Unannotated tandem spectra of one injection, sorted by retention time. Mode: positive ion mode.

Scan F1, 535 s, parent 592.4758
mz,intensity
103.0791,22
184.8875,37
199.1310,30
206.8629,22
215.1278,54
229.1424,21
236.9260,21
243.1607,100
243.1852,22
244.1684,18
245.1414,23
285.8200,20
332.2921,18
341.3435,23
347.1987,27
353.8159,24
387.7630,19
393.2155,23
411.3641,23
456.8371,40
501.0769,19
592.4828,54

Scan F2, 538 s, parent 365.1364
mz,intensity
90.9755,20
151.0975,21
184.8878,21
226.9600,15
228.8863,20
243.1009,14
244.9922,21
250.1941,14
252.8802,13
253.1902,19
289.2719,20
313.2159,16
320.2884,20
336.0097,18
365.1348,100

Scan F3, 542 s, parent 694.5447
mz,intensity
158.9617,26
175.1415,35
227.1337,38
233.1591,31
241.1799,28
243.1589,100
244.1644,28
253.2882,33
259.1750,31
335.9696,34
372.2629,28
385.3438,34
399.8183,31
420.8735,43
422.8742,30
453.2513,28
474.8111,27
517.0666,30
625.6298,30
692.5046,33
692.6616,33
694.5389,88

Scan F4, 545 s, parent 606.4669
mz,intensity
115.1110,78
117.0910,84
173.1557,48
174.1563,30
175.1310,100
214.1583,64
233.1743,49
243.1753,29
247.2001,37
251.1970,30
269.7228,41
283.2648,37
292.2209,29
298.2737,30
298.7477,29
313.2757,30
327.7517,33
480.7946,34
490.7050,32
519.3745,31
597.9578,81
598.9506,33

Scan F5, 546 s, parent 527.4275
mz,intensity
85.0990,7
95.0147,8
101.0947,7
141.1302,9
149.0611,11
173.1818,9
203.1260,8
208.9096,8
226.9481,9
259.2425,7
270.2197,8
309.2707,8
320.8635,7
387.2195,8
390.7756,9
402.7495,7
425.2161,8
432.9286,7
458.7915,8
511.4139,8
520.8665,8
527.4294,100

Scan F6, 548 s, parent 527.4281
mz,intensity
87.0911,5
89.0575,4
135.1098,3
139.0713,3
141.1632,3
142.9366,3
161.1296,3
205.0685,4
217.1524,4
226.9613,4
231.2085,4
263.2072,4
310.9159,4
329.1904,3
341.9684,3
345.9613,4
461.3668,3
463.2475,3
463.3673,3
510.4522,4
511.3029,3
527.4286,100

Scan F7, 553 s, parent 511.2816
mz,intensity
142.9387,100
142.9640,12
143.9355,8
144.9381,10
160.9524,16
172.1240,9
181.9467,7
190.9169,8
211.1309,7
227.9015,7
243.2127,7
251.2456,7
283.1781,8
306.8980,9
309.1414,7
332.2237,8
381.3352,9
459.2601,8
465.7970,9
479.4142,7
493.4131,12
511.2811,22

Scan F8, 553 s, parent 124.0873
mz,intensity
123.0923,17
123.9648,13
124.0422,18
124.0872,100

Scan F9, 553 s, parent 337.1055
mz,intensity
76.0899,35
82.9452,26
129.0536,15
181.1592,25
185.8990,30
209.7841,3
244.0070,31
267.1047,18
281.8516,9
319.2855,30
335.1760,31
337.1066,100

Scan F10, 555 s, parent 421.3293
mz,intensity
85.9502,10
111.1176,37
140.0647,35
149.0238,17
171.1316,30
184.8893,23
202.8993,34
216.9210,22
218.9253,26
236.9200,26
249.8797,11
272.8139,34
295.7180,4
348.8402,4
351.8094,20
359.2120,22
373.2110,24
393.7125,32
397.8255,34
405.3558,26
407.3441,30
421.3338,100

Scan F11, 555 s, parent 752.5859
mz,intensity
117.0903,59
155.1823,46
164.9165,43
174.1432,45
219.2078,47
239.9928,45
243.1588,100
251.1262,50
264.1885,62
264.9063,43
270.2032,44
274.2046,42
279.2144,48
281.1977,60
307.2357,47
310.8457,63
323.2624,54
360.2414,52
393.3103,61
479.2921,46
675.7520,47
749.5637,63

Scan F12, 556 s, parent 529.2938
mz,intensity
118.1189,12
121.1106,12
142.9375,86
144.9604,16
160.9126,12
190.9113,14
199.1451,13
204.1813,13
231.1027,12
245.1603,14
246.2478,16
265.1555,16
275.1633,13
296.8678,14
327.2060,14
395.0114,15
485.4307,12
492.3359,16
511.2849,100
512.2789,33
512.5157,14
513.2766,17

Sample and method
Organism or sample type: Homo sapiens
MS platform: maXis
Study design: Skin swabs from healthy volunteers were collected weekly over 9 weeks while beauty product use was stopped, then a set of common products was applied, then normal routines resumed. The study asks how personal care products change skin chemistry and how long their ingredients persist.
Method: C18 positive ESI, maXis Q-TOF
Time: week 8
Treatment: personal products resumed
Clinical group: healthy
Material: skin swab, Face
Study: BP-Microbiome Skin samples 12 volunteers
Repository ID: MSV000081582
